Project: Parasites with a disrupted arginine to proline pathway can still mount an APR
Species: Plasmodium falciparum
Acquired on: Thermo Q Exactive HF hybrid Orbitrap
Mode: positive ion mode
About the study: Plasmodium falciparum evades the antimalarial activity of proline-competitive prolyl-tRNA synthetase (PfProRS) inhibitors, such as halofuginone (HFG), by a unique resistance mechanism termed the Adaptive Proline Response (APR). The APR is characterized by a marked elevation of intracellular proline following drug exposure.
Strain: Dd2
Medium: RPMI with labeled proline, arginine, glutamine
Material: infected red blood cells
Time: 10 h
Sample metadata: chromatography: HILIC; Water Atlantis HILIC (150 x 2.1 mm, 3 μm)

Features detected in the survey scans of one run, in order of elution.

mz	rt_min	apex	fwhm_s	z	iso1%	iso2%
296.120	1.99	4.9e5	4	-	-	-
163.075	1.99	4.1e5	5	-	-	-
637.623	1.99	9.3e5	2	1	45	-
435.246	1.99	4.9e5	4	-	-	-
196.169	2.01	3.8e6	1	-	-	-
100.076	2.01	3.8e6	10	-	-	-
397.200	2.01	2.7e6	4	-	-	-
295.117	2.01	2.5e6	5	-	-	-
103.801	2.01	1.6e6	4	-	-	-
282.141	2.01	1.6e6	4	-	-	-
438.196	2.01	1.4e6	4	1	13	-
108.058	2.01	9.3e5	4	-	-	-
418.219	2.01	9.2e5	4	-	-	-
108.059	2.01	7.8e5	4	-	-	-
488.300	2.01	6.9e5	5	-	-	-
105.070	2.01	4.3e5	6	-	-	-
104.052	2.01	4.3e5	4	-	-	-
226.180	2.01	8.9e5	4	1	15	-
525.332	2.01	4.0e5	3	-	-	-
158.027	2.02	1.5e6	2	-	-	-
74.096	2.02	5.6e5	1	-	-	-
247.226	2.03	5.0e5	4	-	-	-
100.076	2.03	3.5e6	2	-	-	-
387.192	2.03	1.7e6	3	1	23	-
420.346	2.03	5.9e5	3	1	30	-
186.222	2.04	1.1e6	9	-	-	-
262.252	2.04	1.2e6	3	1	17	11
91.054	2.04	1.1e6	2	-	-	-
478.197	2.04	5.4e5	2	1	31	-
542.249	2.04	4.4e5	3	1	34	-
192.138	2.05	2.2e6	3	1	12	-
269.128	2.05	1.2e6	8	1	19	-
338.092	2.05	5.0e5	4	-	-	-
443.206	2.05	4.4e5	3	1	32	-
310.061	2.06	2.3e6	3	-	-	-
237.992	2.06	1.3e6	4	-	-	-
354.336	2.06	1.0e6	3	1	23	-
284.294	2.06	9.5e5	3	1	22	-
223.976	2.06	8.8e5	4	-	-	-
501.988	2.06	8.2e5	3	-	-	-
100.076	2.07	4.0e6	10	-	-	-
256.118	2.07	9.8e5	2	1	16	-
474.248	2.07	6.1e5	2	1	30	-
451.172	2.07	5.9e5	2	1	30	-
266.000	2.07	5.3e5	3	-	-	-
282.029	2.07	4.3e5	3	-	-	-
283.050	2.07	4.1e5	3	-	-	-
102.128	2.07	1.3e6	12	-	-	-
74.096	2.07	6.9e5	6	-	-	-
350.326	2.07	4.9e5	3	1	22	-
352.320	2.08	1.3e6	3	1	21	-
249.206	2.08	8.3e5	2	1	16	-
224.091	2.08	5.7e5	3	-	-	-
445.185	2.08	3.1e6	3	1	26	5
336.310	2.08	1.2e6	2	1	22	-
277.200	2.08	8.3e5	2	1	13	-
319.283	2.08	8.2e5	2	1	17	-
228.232	2.08	7.0e5	2	-	-	-
171.138	2.08	6.7e5	2	-	-	-
197.173	2.08	6.5e5	75	-	-	-
294.227	2.08	5.8e5	3	1	20	-
422.149	2.08	4.6e5	2	-	-	-
462.212	2.09	3.4e6	3	1	25	-
717.612	2.09	1.4e6	3	1	47	12
169.086	2.09	5.6e5	7	-	-	-
308.279	2.10	1.2e6	2	1	14	-
75.737	2.10	5.9e5	2	-	-	-
225.148	2.10	4.3e5	5	-	-	-
221.138	2.10	4.1e5	2	-	-	-
122.097	2.10	1.5e6	5	1	8	-
291.252	2.10	1.2e6	2	1	17	-
641.259	2.10	9.3e5	6	1	45	-
235.190	2.10	6.8e5	2	-	-	-
279.180	2.10	4.7e5	1	-	-	-
199.180	2.11	4.2e6	2	1	10	-
195.088	2.11	1.3e6	7	-	-	-
101.060	2.11	8.2e5	2	-	-	-
293.195	2.11	6.5e5	2	-	-	-
200.201	2.11	5.5e5	2	-	-	-
235.154	2.11	5.0e5	2	-	-	-
315.133	2.11	3.6e6	3	1	19	-
183.078	2.11	3.0e6	2	1	6	-
172.169	2.11	2.7e6	2	1	12	-
279.093	2.11	2.5e6	2	1	19	-
297.133	2.11	2.0e6	2	1	17	-
123.081	2.11	1.4e6	7	-	-	-
97.065	2.11	8.7e5	7	-	-	-
336.325	2.11	8.4e5	2	1	21	-
329.149	2.11	7.4e5	2	1	19	-
107.070	2.11	7.1e5	3	-	-	-
298.273	2.11	7.1e5	2	-	-	-
482.228	2.11	6.3e5	2	1	25	-
380.336	2.11	6.1e5	2	-	-	-
167.107	2.11	6.0e5	6	-	-	-
211.133	2.11	5.9e5	9	-	-	-
109.101	2.11	5.5e5	5	-	-	-
95.085	2.11	5.4e5	5	-	-	-
348.289	2.11	4.9e5	2	-	-	-
424.362	2.11	4.9e5	2	-	-	-
394.352	2.11	4.6e5	2	-	-	-
476.264	2.11	4.6e5	2	-	-	-
283.143	2.11	4.6e5	2	-	-	-
155.047	2.11	4.5e5	2	-	-	-
438.378	2.11	4.5e5	2	-	-	-
343.187	2.11	4.4e5	2	-	-	-
326.305	2.11	4.0e6	2	1	23	-
431.206	2.11	3.8e6	2	1	28	-
226.180	2.11	2.9e6	2	1	15	-
244.190	2.11	2.5e6	2	1	17	-
255.112	2.11	2.5e6	3	-	-	-
301.118	2.11	2.4e6	2	1	19	-
181.026	2.11	1.3e6	2	-	-	-
171.149	2.11	1.2e6	11	-	-	-
333.144	2.11	1.1e6	2	1	25	-
282.279	2.11	9.6e5	2	1	19	-
361.139	2.11	9.5e5	3	1	21	-
183.101	2.11	7.4e5	7	-	-	-
375.154	2.11	6.2e5	2	-	-	-
324.289	2.11	6.0e5	2	-	-	-
155.106	2.11	5.8e5	5	-	-	-
141.091	2.11	5.0e5	6	-	-	-
121.101	2.11	4.8e5	5	-	-	-
413.195	2.11	4.6e5	2	1	23	-
314.305	2.11	4.3e5	2	-	-	-
181.122	2.11	4.0e5	7	-	-	-
603.534	2.12	2.2e6	3	1	41	9
601.519	2.12	1.7e6	3	1	48	-
577.518	2.12	1.1e6	3	1	45	-
575.503	2.12	8.3e5	3	1	51	-
599.503	2.12	7.8e5	3	1	37	-
377.045	2.12	5.7e5	2	-	-	-
212.164	2.12	5.3e5	2	-	-	-
476.191	2.12	4.5e5	2	-	-	-
251.164	2.12	4.2e5	5	-	-	-
153.091	2.12	4.1e5	8	-	-	-
625.518	2.12	4.0e5	3	1	44	-
172.133	2.12	8.5e5	3	-	-	-
444.056	2.12	7.5e5	10	-	-	-
499.056	2.12	4.4e5	10	-	-	-
149.931	2.13	1.7e6	2	-	-	-
147.931	2.13	1.6e6	2	-	-	-
188.958	2.13	1.5e6	2	-	-	-
190.957	2.13	1.6e6	2	-	-	-
207.159	2.13	1.4e6	9	-	-	-
313.273	2.13	1.2e6	3	1	19	-
339.289	2.13	1.1e6	3	1	19	-
638.571	2.13	5.6e5	3	1	51	-
170.117	2.13	5.0e5	4	-	-	-
696.141	2.13	5.0e5	3	1	49	27
385.346	2.13	4.6e5	3	1	36	-
728.168	2.15	1.3e6	5	1	39	26
118.065	2.15	1.0e6	24	-	-	-
158.027	2.16	2.0e6	6	1	7	-
216.085	2.16	1.2e6	9	1	13	-
141.000	2.16	7.4e5	12	-	-	-
713.065	2.20	8.3e5	10	-	-	-
338.049	2.20	1.4e6	11	-	-	-
340.046	2.20	1.1e6	10	-	-	-
446.053	2.20	7.8e5	11	-	-	-
336.052	2.20	7.0e5	11	-	-	-
711.068	2.20	6.9e5	11	-	-	-
715.063	2.20	6.3e5	10	-	-	-
177.043	2.20	5.4e5	11	-	-	-
179.040	2.20	4.9e5	11	-	-	-
342.043	2.20	4.5e5	10	-	-	-
285.046	2.20	4.3e5	10	-	-	-
250.987	2.21	2.3e6	7	-	-	-
196.170	2.24	3.5e6	5	-	-	-
100.076	2.25	3.6e6	4	-	-	-
250.987	2.25	2.5e6	9	-	-	-
119.086	2.25	4.4e5	3	-	-	-
196.170	2.26	3.7e6	7	-	-	-
119.086	2.29	4.6e5	3	-	-	-
100.076	2.30	3.7e6	3	-	-	-
171.149	2.31	6.3e5	4	-	-	-
102.128	2.35	6.6e5	4	-	-	-
365.222	2.36	8.9e5	7	1	29	-
119.086	2.36	6.1e5	9	-	-	-
420.276	2.36	5.4e5	7	-	-	-
364.214	2.36	4.3e5	7	-	-	-
196.170	2.37	3.8e6	1	-	-	-
265.003	2.37	1.5e6	4	-	-	-
421.284	2.37	9.8e5	7	1	31	-
323.175	2.37	5.2e5	6	1	23	-
462.323	2.37	4.9e5	8	-	-	-
199.189	2.38	7.0e5	3	-	-	-
158.027	2.38	1.2e6	2	-	-	-
463.331	2.38	9.8e5	7	-	-	-
701.618	2.38	5.1e5	7	1	52	13
250.987	2.39	2.2e6	1	-	-	-
102.128	2.40	7.2e5	2	-	-	-
196.170	2.41	4.0e6	2	-	-	-
100.076	2.41	3.9e6	1	-	-	-
250.987	2.41	2.5e6	3	-	-	-
195.088	2.41	8.0e5	6	-	-	-
460.269	2.41	4.7e5	8	1	33	-
207.159	2.41	4.2e5	2	-	-	-
74.096	2.42	4.4e5	2	-	-	-
100.075	2.42	3.7e6	2	-	-	-
158.027	2.44	1.1e6	2	-	-	-
